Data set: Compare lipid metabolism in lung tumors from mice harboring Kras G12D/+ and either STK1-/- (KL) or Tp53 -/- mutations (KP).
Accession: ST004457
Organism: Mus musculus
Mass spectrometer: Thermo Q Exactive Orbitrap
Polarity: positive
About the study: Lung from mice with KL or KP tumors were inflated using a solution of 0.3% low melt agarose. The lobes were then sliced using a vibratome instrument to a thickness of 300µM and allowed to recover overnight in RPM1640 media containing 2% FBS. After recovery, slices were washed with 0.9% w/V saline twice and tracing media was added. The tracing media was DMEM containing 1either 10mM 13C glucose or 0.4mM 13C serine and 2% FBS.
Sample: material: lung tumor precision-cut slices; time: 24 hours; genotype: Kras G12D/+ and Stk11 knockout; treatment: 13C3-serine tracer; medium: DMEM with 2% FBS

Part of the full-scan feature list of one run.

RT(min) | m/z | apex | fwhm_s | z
13.27 | 1074.773 | 2.6e6 | 6 | 1
13.27 | 745.622 | 2.0e6 | 5 | 1
13.27 | 748.586 | 1.7e6 | 12 | -
13.27 | 716.603 | 1.4e6 | 6 | 1
13.27 | 931.852 | 1.0e6 | 20 | -
13.27 | 808.582 | 9.5e5 | 5 | -
13.27 | 785.588 | 9.3e5 | 3 | -
13.27 | 664.456 | 8.9e5 | 11 | -
13.27 | 745.557 | 8.3e5 | 3 | -
13.27 | 622.613 | 8.1e5 | 4 | -
13.27 | 828.646 | 1.4e6 | 8 | 1
13.27 | 632.597 | 1.3e6 | 7 | -
13.27 | 682.634 | 1.1e6 | 4 | 1
13.27 | 540.535 | 1.0e6 | 7 | -
13.27 | 648.555 | 8.3e5 | 5 | -
13.27 | 1521.229 | 8.1e5 | 3 | 1
13.28 | 687.575 | 2.6e6 | 9 | -
13.28 | 614.586 | 8.7e5 | 5 | -
13.29 | 801.685 | 5.9e6 | 5 | 1
13.29 | 850.668 | 3.2e6 | 5 | -
13.29 | 630.618 | 1.5e6 | 6 | -
13.29 | 832.661 | 1.3e6 | 6 | -
13.29 | 1617.267 | 8.9e5 | 3 | 1
13.29 | 858.752 | 8.5e5 | 5 | -
13.29 | 1567.250 | 7.7e5 | 3 | -
13.30 | 1574.329 | 3.6e6 | 4 | 1
13.30 | 696.576 | 7.4e5 | 8 | -
13.31 | 792.670 | 6.9e6 | 6 | 1
13.32 | 1549.253 | 1.2e6 | 7 | -
13.32 | 670.548 | 1.1e6 | 3 | -
13.32 | 631.548 | 9.0e5 | 7 | -
13.32 | 631.621 | 7.7e5 | 10 | -
13.33 | 1587.316 | 1.2e6 | 4 | 1
13.33 | 648.629 | 9.2e5 | 5 | -
13.34 | 1635.418 | 1.6e6 | 5 | -
13.34 | 1573.260 | 1.0e6 | 7 | -
13.34 | 1584.315 | 1.0e6 | 7 | 1
13.34 | 851.639 | 1.9e6 | 14 | 1
13.35 | 630.545 | 1.3e6 | 7 | -
13.35 | 578.577 | 1.2e6 | 3 | -
